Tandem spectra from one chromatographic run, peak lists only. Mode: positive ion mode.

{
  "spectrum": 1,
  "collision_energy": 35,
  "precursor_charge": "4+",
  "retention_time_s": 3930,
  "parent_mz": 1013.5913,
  "mz": [828.4528,1190.5063,1134.8533,921.0028,865.3198,892.4093,992.9504,1105.6614,1162.7393,1269.3638,1247.5557,585.4780,944.9225,749.2614,993.7494,944.1874,426.8702,981.5922,1209.3627,927.7206,571.5613,689.0945,994.9117,679.4909,1191.2576,644.3163,1049.7245,866.2156],
  "y": [100,99,88,85,75,65,62,57,54,53,52,46,45,44,44,39,38,36,32,31,28,27,25,25,24,23,23,22]
}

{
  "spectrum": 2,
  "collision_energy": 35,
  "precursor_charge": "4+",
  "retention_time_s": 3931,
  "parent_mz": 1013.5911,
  "mz": [1106.3770,1190.5808,921.0878,1049.9524,1097.4266,977.9678,1161.9061,1134.9779,837.2151,993.2119,921.8153,992.1697,828.1299,995.7544,1040.8323,885.4047,819.1318,971.0033,1134.1145,779.6290,876.4745,1269.3684,1191.2706,983.5006,549.3832,1088.5835,950.6106,1031.7189],
  "y": [100,78,73,50,42,33,32,27,23,22,20,17,15,15,14,14,14,13,12,12,10,10,9,9,9,8,8,8]
}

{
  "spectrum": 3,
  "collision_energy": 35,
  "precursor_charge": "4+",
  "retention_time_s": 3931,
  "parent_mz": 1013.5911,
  "mz": [788.5973,1360.6589,995.8567,422.2936,1211.6541,851.5900,624.4248,1043.2089,980.2859,1191.2637,1097.2793,599.8851,962.4396,632.6603],
  "y": [100,84,82,75,71,67,58,56,50,46,46,41,40,37]
}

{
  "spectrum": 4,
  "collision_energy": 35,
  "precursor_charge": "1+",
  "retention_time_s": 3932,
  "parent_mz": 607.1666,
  "mz": [271.1107,475.2296,588.8240,589.5027,313.0757],
  "y": [100,74,5,4,2]
}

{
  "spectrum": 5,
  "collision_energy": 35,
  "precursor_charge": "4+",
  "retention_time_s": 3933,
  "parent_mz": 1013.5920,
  "mz": [1106.1879,977.6694,1134.7236,992.9653,995.2666,1191.0698,1034.3093,757.9525,1364.8682,1247.6389,1181.4910,850.7722,1097.2916,957.8291,893.4854,892.6964,751.0729,1190.3499,1276.3201,707.8810,942.9091,1162.5325,810.4158,780.5457,1225.7738,1108.1294,951.8916,1086.3678],
  "y": [100,91,73,59,53,46,41,40,36,36,31,28,28,26,26,25,23,21,21,21,20,18,18,18,17,17,17,16]
}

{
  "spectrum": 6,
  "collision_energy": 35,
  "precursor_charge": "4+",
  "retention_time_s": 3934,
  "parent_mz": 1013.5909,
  "mz": [487.4397,1190.1952,748.9619,827.9365,1264.3710,1135.0217,883.8325,823.0881,995.7373,498.5768,814.7012,1232.5780,362.3684,380.8224],
  "y": [100,76,70,66,58,54,51,50,50,34,30,30,30,23]
}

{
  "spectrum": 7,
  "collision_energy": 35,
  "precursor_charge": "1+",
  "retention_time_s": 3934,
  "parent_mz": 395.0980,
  "mz": [146.9438,377.3942,291.1331,231.0122,126.9462],
  "y": [100,24,11,3,3]
}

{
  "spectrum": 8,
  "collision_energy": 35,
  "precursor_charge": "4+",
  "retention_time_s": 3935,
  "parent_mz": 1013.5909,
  "mz": [1106.3408,921.3530,977.7476,1049.7439,1097.5693,1190.3417,1135.3872,758.4282,892.6978,934.6179,836.0490,1269.1797,1247.7488,818.8621,1190.9543,1225.9031,996.0472,837.0918,1034.5323,1134.5513,828.0411,1000.6030,1276.3287,1162.1997,1083.9626,993.9916,998.0190,865.5167],
  "y": [100,69,53,38,34,25,17,15,15,15,14,14,14,11,11,11,10,9,9,9,9,8,8,8,8,8,7,6]
}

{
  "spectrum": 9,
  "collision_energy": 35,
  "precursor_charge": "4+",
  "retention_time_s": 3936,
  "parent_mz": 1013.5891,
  "mz": [1106.2010,921.1216,1049.4633,978.1456,1161.7426,1034.2817,748.7825,1117.4296,1097.3030,865.6021,941.1642,740.1469,983.6272,1133.4871,928.5416,837.5187,1134.6897,1107.2400,895.6266,1365.6537,1225.5396,977.4547,1358.9491,779.6591,828.1547,1276.2120,901.0211,996.5815],
  "y": [100,89,67,67,56,50,49,47,44,44,43,41,36,35,34,34,34,33,33,32,31,28,27,25,25,25,24,23]
}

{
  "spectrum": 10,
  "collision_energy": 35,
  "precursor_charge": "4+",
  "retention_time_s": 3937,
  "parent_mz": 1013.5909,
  "mz": [992.9465,995.3477,779.8700,853.6370,883.0029,980.0756,701.7808,978.6067,1250.0903],
  "y": [100,44,31,29,29,29,21,19,13]
}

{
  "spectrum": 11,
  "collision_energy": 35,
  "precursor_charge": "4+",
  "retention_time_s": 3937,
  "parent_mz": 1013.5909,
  "mz": [921.3622,1106.1300,892.6627,1097.3403,1106.7522,1134.8431,977.9235,1190.8591,893.4163,1049.4614,1050.2339,1269.7117,934.8346,992.9500,1248.1488,757.8517,1191.4993,993.7220,1183.5740,1034.0886,1162.1042,750.9653,1125.7063,868.5896,779.6328,909.3137,987.2812,780.3656],
  "y": [100,61,45,41,37,36,32,30,29,24,22,20,19,15,15,14,13,12,12,12,12,11,9,9,9,9,8,7]
}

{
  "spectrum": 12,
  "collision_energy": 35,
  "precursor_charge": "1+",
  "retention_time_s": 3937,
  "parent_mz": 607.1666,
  "mz": [271.1060,475.2431,589.4288,588.2885],
  "y": [100,72,6,4]
}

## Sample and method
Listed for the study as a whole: Petroselinum crispum, blank sample
Mass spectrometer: LTQ-FT (Thermo Fisher Scientific)
Sample: treatment: cultivation shelf grown, 34S labeled; tissue: shoot; cultivar: Paramount; organism: Petroselinum crispum
Dataset: LC-MS analysis of parsley
Accession: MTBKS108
